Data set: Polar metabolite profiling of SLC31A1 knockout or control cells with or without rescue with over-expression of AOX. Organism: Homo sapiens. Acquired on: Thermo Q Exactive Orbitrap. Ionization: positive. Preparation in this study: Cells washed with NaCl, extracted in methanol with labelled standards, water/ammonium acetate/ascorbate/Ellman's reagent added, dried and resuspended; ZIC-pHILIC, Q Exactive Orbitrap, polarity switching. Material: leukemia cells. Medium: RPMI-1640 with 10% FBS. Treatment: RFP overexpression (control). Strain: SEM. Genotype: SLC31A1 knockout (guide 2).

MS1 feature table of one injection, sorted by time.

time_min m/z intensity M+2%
5.53 371.314 3.9e4 -
5.55 679.003 6.3e4 -
5.55 185.045 6.0e4 -
5.58 264.079 2.3e5 -
5.58 137.046 1.9e5 -
5.58 130.086 1.0e5 -
5.58 347.096 1.0e5 -
5.58 240.142 5.0e4 -
5.60 113.071 1.7e5 -
5.60 246.069 1.1e5 -
5.60 292.113 9.7e4 -
5.60 289.072 8.1e4 -
5.60 212.055 8.0e4 -
5.60 277.091 5.8e4 -
5.60 157.134 5.4e4 -
5.60 294.108 5.1e4 -
5.60 193.133 4.4e4 -
5.60 132.061 4.1e4 -
5.60 94.065 3.8e4 -
5.62 162.076 2.3e5 -
5.62 306.098 1.9e5 -
5.62 221.092 1.1e5 -
5.62 127.073 1.1e5 -
5.62 296.096 6.5e4 -
5.62 157.049 6.1e4 -
5.62 217.071 6.0e4 -
5.62 203.082 5.7e4 -
5.62 304.149 5.2e4 -
5.62 243.061 4.8e4 -
5.62 80.049 4.4e4 -
5.62 334.093 3.5e4 -
5.65 173.056 4.2e5 -
5.65 132.097 1.1e5 -
5.65 180.145 8.6e4 -
5.65 119.083 8.2e4 -
5.65 167.095 7.2e4 -
5.65 214.119 5.9e4 -
5.65 285.034 4.9e4 -
5.65 229.118 3.8e4 -
5.65 339.128 3.5e4 -
5.67 203.055 2.3e5 -
5.67 118.090 1.4e5 -
5.67 365.090 1.1e5 -
5.67 312.119 9.4e4 -
5.67 118.092 7.4e4 -
5.67 139.113 6.6e4 -
5.67 172.116 6.1e4 -
5.67 156.029 5.2e4 -
5.67 303.118 4.8e4 -
5.70 176.139 2.7e5 -
5.70 196.108 1.6e5 -
5.70 259.092 1.6e5 -
5.70 141.123 4.6e4 -
5.70 288.089 4.6e4 -
5.72 118.091 1.6e5 -
5.72 118.083 1.1e5 -
5.72 133.099 8.5e4 -
5.72 91.107 5.7e4 -
5.72 305.102 5.7e4 -
5.72 120.093 4.9e4 -
5.72 202.180 4.4e4 -
5.72 255.097 4.1e4 -
5.75 131.082 3.8e5 -
5.75 142.074 5.5e4 -
5.75 115.050 5.0e4 -
5.75 118.053 4.1e4 -
5.75 175.090 3.6e4 -
5.77 132.107 1.1e5 -
5.77 206.066 9.1e4 -
5.77 275.124 6.6e4 -
5.77 136.022 6.1e4 -
5.77 329.097 5.3e4 -
5.77 250.988 5.1e4 -
5.80 130.159 3.9e5 -
5.80 197.092 1.2e5 -
5.80 132.097 7.6e4 -
5.80 89.997 6.1e4 -
5.80 227.183 5.7e4 -
5.80 310.111 4.7e4 -
5.82 253.082 1.6e5 -
5.82 275.070 1.2e5 -
5.82 319.065 1.2e5 -
5.82 284.123 7.8e4 -
5.82 410.939 5.0e4 -
5.82 246.097 4.3e4 -
5.82 303.081 3.9e4 -
5.85 200.103 1.2e5 -
5.87 187.180 5.5e4 -
5.87 120.100 5.3e4 -
5.87 227.212 4.2e4 -
5.89 239.139 3.1e5 -
5.89 120.061 1.2e5 -
5.89 113.023 8.7e4 -
5.89 205.082 5.4e4 -
5.92 225.087 2.6e5 -
5.92 120.062 1.2e5 -
5.92 338.088 6.2e4 -
5.92 912.004 6.2e4 -
5.92 251.102 5.2e4 -
5.92 212.164 4.8e4 -
5.92 182.190 4.8e4 -
5.92 174.112 4.6e4 -
5.92 457.303 4.5e4 -
5.92 193.133 4.3e4 -
5.92 187.079 3.7e4 -
5.94 100.112 3.4e5 -
5.94 160.060 1.7e5 -
5.94 120.061 1.3e5 -
5.94 120.070 1.3e5 -
5.94 134.118 1.1e5 -
5.94 146.060 1.1e5 -
5.94 204.100 8.9e4 -
5.94 444.378 8.2e4 -
5.94 194.085 7.0e4 -
5.94 518.033 6.5e4 -
5.94 193.159 3.4e4 -
5.97 72.044 3.9e5 -
5.97 120.069 1.4e5 -
5.97 270.120 9.7e4 -
5.97 295.139 6.7e4 -
5.97 120.031 6.0e4 -
5.97 272.124 5.1e4 -
5.97 156.085 4.6e4 -
5.97 163.075 4.3e4 -
5.97 577.004 4.2e4 -
5.97 164.067 4.0e4 -
5.97 275.104 3.9e4 -
5.97 307.075 3.5e4 -
5.99 229.099 1.0e5 -
5.99 121.063 8.8e4 -
5.99 85.028 8.8e4 -
5.99 318.117 8.7e4 -
5.99 466.906 7.9e4 -
5.99 159.092 7.6e4 -
5.99 144.081 6.7e4 -
5.99 175.090 6.1e4 -
5.99 120.071 5.6e4 -
5.99 167.034 5.2e4 -
5.99 180.032 5.1e4 -
5.99 110.060 4.2e4 -
5.99 107.065 4.2e4 -
5.99 913.007 4.0e4 -
5.99 342.128 4.0e4 -
5.99 215.139 3.8e4 -
5.99 371.314 3.5e4 -
5.99 319.093 3.4e4 -
6.02 102.058 1.6e5 -
6.02 517.040 1.2e5 -
6.02 103.052 8.9e4 -
6.02 247.109 5.8e4 -
6.02 99.055 5.2e4 -
6.02 207.124 4.6e4 -
6.02 90.547 4.2e4 -
6.02 158.076 4.0e4 -
6.02 148.097 3.9e4 -
6.04 272.135 1.4e5 -
6.04 250.109 1.3e5 -
6.04 203.093 9.9e4 -
6.04 157.071 7.4e4 -
6.04 228.232 4.3e4 -
6.04 163.133 4.1e4 -
6.07 450.932 2.6e5 -
6.07 74.060 2.4e5 -
6.07 205.106 9.9e4 -
6.07 203.113 9.1e4 -
6.07 118.065 6.2e4 -
6.07 132.081 5.5e4 -
6.07 120.101 5.4e4 -
6.07 193.061 4.6e4 -
6.07 103.039 4.4e4 -
6.07 123.080 3.1e4 -
6.09 155.069 3.6e5 -
6.09 158.068 3.5e5 -
6.09 109.063 2.7e5 -
6.09 576.002 1.4e5 -
6.09 142.097 9.3e4 -
6.09 147.076 6.5e4 -
6.09 477.949 5.3e4 -
6.09 306.081 4.8e4 -
6.09 140.071 4.3e4 -
6.12 104.053 1.9e5 -
6.12 140.044 1.3e5 -
6.12 155.075 6.4e4 -
6.12 452.320 4.6e4 -
6.12 311.179 3.5e4 -
6.12 200.165 3.4e4 -
6.12 147.055 3.2e4 -
6.14 178.050 5.9e4 -
6.14 185.165 4.4e4 -
6.14 164.082 4.0e4 -
6.14 380.167 3.5e4 -
6.16 117.085 5.1e4 -
6.19 448.976 3.9e4 -
6.19 178.086 3.4e4 -
6.21 172.108 1.3e5 -
6.21 197.044 7.4e4 -
6.21 237.170 3.0e4 -
6.24 102.059 1.2e5 -
6.26 182.067 1.8e5 -
6.26 199.071 4.2e4 -
6.29 293.098 1.4e5 -
6.29 217.082 1.3e5 -
6.29 165.087 1.1e5 -
6.29 302.134 7.7e4 -
6.29 185.083 5.3e4 -
6.29 273.108 4.3e4 -
6.29 211.169 3.5e4 -
6.29 266.113 3.4e4 -
6.31 305.133 5.7e4 -
6.31 345.086 5.5e4 -
6.31 89.997 4.5e4 -
6.31 198.062 3.8e4 -
6.31 197.056 3.5e4 -
6.31 166.050 3.1e4 -
6.34 178.123 2.4e5 -
6.34 118.123 4.2e4 -
6.34 452.928 3.8e4 -
6.36 373.279 6.3e4 -
6.36 398.975 5.2e4 -
6.36 179.064 4.6e4 -
6.39 364.988 1.2e5 -
6.39 817.928 1.1e5 -
6.39 282.119 4.1e4 -
6.39 218.066 4.0e4 -
6.39 203.175 3.1e4 -
6.41 168.011 2.1e5 -
6.41 188.128 1.4e5 -
6.41 146.045 1.0e5 -
6.41 162.112 7.1e4 -
6.41 367.003 4.5e4 -
6.41 341.116 3.8e4 -
6.44 102.128 2.5e5 -
6.44 206.102 3.6e4 -
6.44 413.976 3.5e4 -
6.46 351.009 3.1e5 -
6.46 869.937 5.8e4 -
6.46 208.108 4.5e4 -
6.46 335.015 4.1e4 -
6.46 195.088 3.1e4 -
6.49 90.091 2.3e5 -
6.49 459.974 1.2e5 -
6.49 250.988 4.0e4 -
6.49 228.232 3.4e4 -
6.49 290.269 3.2e4 -
6.49 152.016 3.1e4 -
6.53 816.927 3.0e5 -
6.53 501.001 1.0e5 -
6.56 247.129 1.3e5 -
6.56 286.104 6.3e4 -
6.56 250.111 5.0e4 -
6.56 304.066 4.5e4 -
6.56 154.044 4.2e4 -
6.56 173.165 4.0e4 -
6.56 175.109 3.9e4 -
6.56 187.096 3.5e4 -
6.58 161.165 2.2e5 -
6.58 191.066 6.0e4 -
6.58 364.123 6.0e4 -
6.58 90.547 5.3e4 -
6.58 435.937 5.1e4 -
6.58 124.023 4.4e4 -
6.58 212.164 4.3e4 -
6.58 249.134 4.2e4 -
6.58 255.061 3.2e4 -
6.61 148.097 1.2e5 -
6.61 146.062 1.1e5 -
6.61 300.118 5.6e4 -
6.61 248.150 3.5e4 -
6.61 110.060 3.2e4 -
6.63 120.060 1.6e5 -
6.63 130.086 1.2e5 -
6.63 602.000 7.5e4 -
6.63 182.045 7.1e4 -
6.63 721.501 6.2e4 -
6.63 546.006 5.1e4 -
6.63 115.123 3.6e4 -
6.63 140.071 3.5e4 -
6.63 252.097 3.3e4 -
6.63 274.075 3.1e4 -
6.66 120.101 7.9e4 -
6.66 557.991 6.3e4 -
6.66 524.023 5.1e4 -
6.66 436.930 4.1e4 -
6.66 319.093 3.9e4 -
6.68 128.051 5.8e4 -
6.68 830.903 5.0e4 -
6.68 120.073 4.9e4 -
6.68 818.926 4.0e4 -
6.68 229.099 4.0e4 -
6.68 89.071 3.3e4 -
6.68 150.027 3.1e4 -
6.71 434.934 2.8e5 -
6.71 120.061 2.5e5 -
6.71 263.069 2.1e5 -
6.71 852.880 1.1e5 -
6.71 397.143 9.4e4 -
6.71 912.005 8.6e4 -
6.71 285.051 6.7e4 -
6.71 167.095 3.8e4 -
6.73 224.039 1.3e5 -
6.73 246.113 1.2e5 -
6.73 120.030 1.1e5 -
6.73 349.140 7.8e4 -
6.73 234.077 5.6e4 -
6.73 90.547 4.8e4 -
6.73 120.074 4.7e4 -
6.73 162.009 4.1e4 -
6.73 80.049 3.8e4 -
6.73 177.160 3.6e4 -
6.76 836.906 3.3e5 19
6.76 206.077 2.4e5 -
6.76 461.358 1.0e5 -
6.76 513.085 9.9e4 -
6.76 224.088 5.5e4 -
6.76 181.028 4.2e4 -
6.76 659.039 4.2e4 -
6.78 276.107 1.3e5 -
6.78 157.133 8.4e4 -
6.78 159.185 5.8e4 -
6.78 146.165 5.2e4 -
6.81 183.061 9.9e4 -
6.81 384.119 9.2e4 -
6.81 852.170 8.2e4 -
6.81 413.140 7.5e4 -
6.83 103.039 4.3e5 -
6.83 195.076 4.0e5 -
6.83 192.050 2.8e5 -
6.83 289.102 2.7e5 -
6.83 248.093 2.6e5 -
6.83 258.072 2.4e5 -
6.83 383.100 2.3e5 -
6.83 436.141 2.0e5 -
6.83 454.054 1.7e5 -
6.83 85.028 1.7e5 -
6.83 216.098 1.7e5 -
6.83 401.069 1.6e5 -
6.83 188.092 1.5e5 -
6.83 121.076 1.5e5 -
6.83 205.082 1.4e5 -
6.83 203.122 1.3e5 -
6.83 277.055 1.3e5 -
6.83 227.066 1.3e5 -
6.83 317.096 1.2e5 -
6.83 357.092 1.2e5 -
6.83 310.112 1.1e5 -
6.83 271.092 1.1e5 -
6.83 521.096 1.0e5 -
6.83 306.117 9.2e4 -
6.83 653.100 8.3e4 -
6.83 356.107 8.1e4 -
6.83 323.087 8.0e4 -
6.83 255.097 7.5e4 -
6.83 259.056 7.5e4 -
6.83 353.097 7.0e4 -
6.83 479.186 6.8e4 -
6.83 176.037 5.0e4 -
6.86 191.103 4.1e5 -
6.86 183.076 3.9e5 -
6.86 340.112 3.7e5 -
6.86 371.052 3.6e5 -
6.86 272.088 3.2e5 -
6.86 190.107 2.8e5 -
6.86 238.082 2.8e5 -
6.86 120.062 2.4e5 -
6.86 347.107 2.0e5 -
6.86 441.160 1.9e5 -
6.86 317.085 1.9e5 -
6.86 433.107 1.7e5 -
6.86 182.048 1.6e5 -
6.86 313.102 1.5e5 -
6.86 284.098 1.1e5 -
6.86 258.108 9.9e4 -
6.86 353.117 9.6e4 -
6.86 241.045 9.6e4 -
6.86 304.102 9.4e4 -
6.86 315.070 9.3e4 -
6.86 164.092 9.1e4 -
6.86 366.074 8.8e4 -
6.86 441.059 8.7e4 -
6.86 328.076 8.7e4 -
6.86 375.102 8.6e4 -
6.86 559.995 8.2e4 -
6.86 151.087 8.0e4 -
6.86 368.107 7.7e4 -
6.86 294.117 7.5e4 -
6.86 413.081 6.9e4 -
6.86 332.097 6.8e4 -
6.86 158.081 6.4e4 -
6.86 298.102 5.9e4 -
6.86 325.102 5.7e4 -
6.86 256.107 5.5e4 -
6.86 274.092 5.3e4 -
6.86 131.060 5.1e4 -
6.88 239.066 4.0e5 -
6.88 361.123 2.7e5 -
6.88 194.048 2.5e5 -
6.88 199.071 2.2e5 -
6.88 306.081 1.8e5 -
6.88 385.086 1.7e5 -
6.88 331.112 1.7e5 -
